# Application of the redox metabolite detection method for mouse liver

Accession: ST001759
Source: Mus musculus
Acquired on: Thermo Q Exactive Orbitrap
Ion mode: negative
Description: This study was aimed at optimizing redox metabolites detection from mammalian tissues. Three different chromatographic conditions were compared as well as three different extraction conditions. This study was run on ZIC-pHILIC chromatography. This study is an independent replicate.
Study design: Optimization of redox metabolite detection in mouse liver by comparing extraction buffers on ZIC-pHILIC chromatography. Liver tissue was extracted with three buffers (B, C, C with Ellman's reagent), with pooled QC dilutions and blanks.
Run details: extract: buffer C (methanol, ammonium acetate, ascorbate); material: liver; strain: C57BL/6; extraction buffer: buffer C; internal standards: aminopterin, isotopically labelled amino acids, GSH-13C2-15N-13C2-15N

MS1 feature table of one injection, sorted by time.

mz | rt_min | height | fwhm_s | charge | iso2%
223.077 | 0.11 | 2.7e4 | 5 | - | -
123.020 | 0.13 | 2.0e4 | 6 | - | -
221.182 | 0.23 | 2.7e4 | 5 | - | -
192.911 | 0.31 | 2.0e4 | 17 | - | -
166.041 | 0.33 | 2.2e4 | 20 | - | -
180.034 | 0.36 | 2.2e4 | 21 | - | -
112.999 | 0.41 | 2.3e4 | 6 | - | -
86.025 | 0.43 | 2.4e4 | 24 | - | -
196.904 | 0.43 | 2.0e4 | 6 | - | -
97.029 | 0.46 | 2.4e4 | 18 | - | -
130.993 | 0.46 | 2.0e4 | 36 | - | -
211.145 | 0.51 | 2.4e4 | 6 | - | -
197.958 | 0.51 | 2.2e4 | 20 | - | -
142.051 | 0.53 | 2.3e4 | 6 | - | -
123.020 | 0.56 | 2.4e4 | 8 | - | -
221.182 | 0.61 | 2.8e4 | 4 | - | -
149.010 | 0.61 | 2.4e4 | 32 | - | -
145.087 | 0.61 | 2.2e4 | 42 | - | -
151.051 | 0.61 | 2.1e4 | 9 | - | -
114.020 | 0.63 | 2.7e4 | 32 | - | -
319.899 | 0.63 | 2.7e4 | 15 | - | -
123.009 | 0.63 | 2.6e4 | 27 | - | -
130.087 | 0.63 | 2.3e4 | 6 | - | -
116.934 | 0.66 | 4.7e4 | 17 | - | -
699.482 | 0.68 | 2.1e4 | 8 | - | -
88.988 | 0.68 | 2.1e4 | 27 | - | -
149.061 | 0.71 | 2.3e4 | 24 | - | -
297.917 | 0.71 | 2.1e4 | 15 | - | -
125.900 | 0.71 | 2.1e4 | 11 | - | -
194.989 | 0.73 | 2.1e4 | 8 | - | -
141.056 | 0.76 | 2.2e4 | 63 | - | -
252.073 | 0.78 | 2.6e4 | 18 | - | -
97.041 | 0.81 | 2.5e4 | 9 | - | -
206.047 | 0.81 | 2.3e4 | 11 | - | -
194.940 | 0.81 | 2.2e4 | 26 | - | -
277.217 | 0.83 | 2.2e4 | 4 | - | -
221.155 | 0.86 | 2.7e4 | 6 | - | -
197.958 | 0.86 | 2.5e4 | 29 | - | -
153.992 | 0.86 | 2.0e4 | 50 | - | -
211.134 | 0.88 | 3.0e4 | 71 | - | -
179.056 | 0.88 | 2.7e4 | 24 | - | -
160.062 | 0.88 | 2.6e4 | 9 | - | -
197.082 | 0.88 | 2.2e4 | 11 | - | -
183.139 | 0.91 | 2.4e4 | 20 | - | -
166.041 | 0.91 | 2.1e4 | 36 | - | -
280.207 | 0.94 | 2.2e4 | 5 | - | -
221.118 | 0.94 | 2.2e4 | 11 | - | -
295.264 | 0.94 | 2.1e4 | 9 | - | -
235.134 | 0.96 | 2.3e4 | 15 | - | -
699.482 | 0.96 | 2.2e4 | 3 | - | -
192.103 | 0.99 | 2.1e4 | 42 | - | -
125.024 | 1.01 | 2.5e4 | 24 | - | -
138.942 | 1.01 | 2.2e4 | 26 | - | -
213.150 | 1.01 | 2.1e4 | 33 | - | -
310.878 | 1.04 | 3.2e4 | 17 | - | -
294.135 | 1.04 | 2.7e4 | 17 | - | -
320.896 | 1.06 | 6.9e4 | 100 | 1 | -
125.061 | 1.06 | 3.2e4 | 63 | - | -
139.015 | 1.11 | 2.2e4 | 24 | - | -
221.082 | 1.11 | 2.1e4 | 12 | - | -
114.020 | 1.11 | 2.1e4 | 11 | - | -
108.045 | 1.11 | 2.1e4 | 20 | - | -
183.139 | 1.11 | 2.0e4 | 14 | - | -
426.860 | 1.14 | 2.3e4 | 7 | - | -
223.134 | 1.21 | 2.9e4 | 8 | - | -
260.929 | 1.26 | 4.2e4 | 3 | - | -
112.999 | 1.26 | 2.5e4 | 51 | - | -
86.025 | 1.26 | 2.1e4 | 39 | - | -
180.034 | 1.29 | 3.1e4 | 75 | - | -
136.974 | 1.29 | 2.4e4 | 90 | - | -
153.992 | 1.31 | 2.4e4 | 21 | - | -
97.030 | 1.34 | 2.1e4 | 6 | - | -
197.958 | 1.36 | 2.6e4 | 23 | - | -
179.056 | 1.39 | 2.6e4 | 11 | - | -
170.082 | 1.39 | 2.4e4 | 39 | - | -
163.077 | 1.39 | 2.3e4 | 23 | - | -
162.960 | 1.41 | 9.7e4 | 26 | - | -
360.888 | 1.41 | 4.5e4 | 17 | - | -
125.900 | 1.41 | 3.0e4 | 18 | - | -
149.061 | 1.41 | 2.8e4 | 42 | - | -
222.915 | 1.41 | 2.7e4 | 5 | - | -
159.103 | 1.41 | 2.5e4 | 50 | - | -
196.867 | 1.44 | 2.9e4 | 32 | - | -
162.093 | 1.44 | 2.3e4 | 86 | - | -
139.077 | 1.44 | 2.3e4 | 54 | - | -
144.975 | 1.44 | 2.3e4 | 33 | - | -
96.970 | 1.44 | 2.2e4 | 57 | - | -
192.103 | 1.46 | 2.1e4 | 23 | - | -
206.163 | 1.49 | 2.2e4 | 24 | - | -
125.900 | 1.51 | 3.9e4 | 6 | - | -
350.870 | 1.51 | 2.2e4 | 36 | - | -
105.936 | 1.54 | 1.3e5 | 41 | - | -
294.904 | 1.56 | 4.9e4 | 81 | - | -
132.868 | 1.56 | 3.2e4 | 33 | - | -
125.061 | 1.56 | 2.7e4 | 17 | - | -
125.900 | 1.61 | 2.7e4 | 6 | - | -
107.934 | 1.64 | 6.6e4 | 36 | - | -
179.056 | 1.64 | 2.4e4 | 6 | - | -
348.883 | 1.64 | 2.0e4 | 8 | - | -
103.999 | 1.66 | 3.0e4 | 66 | - | -
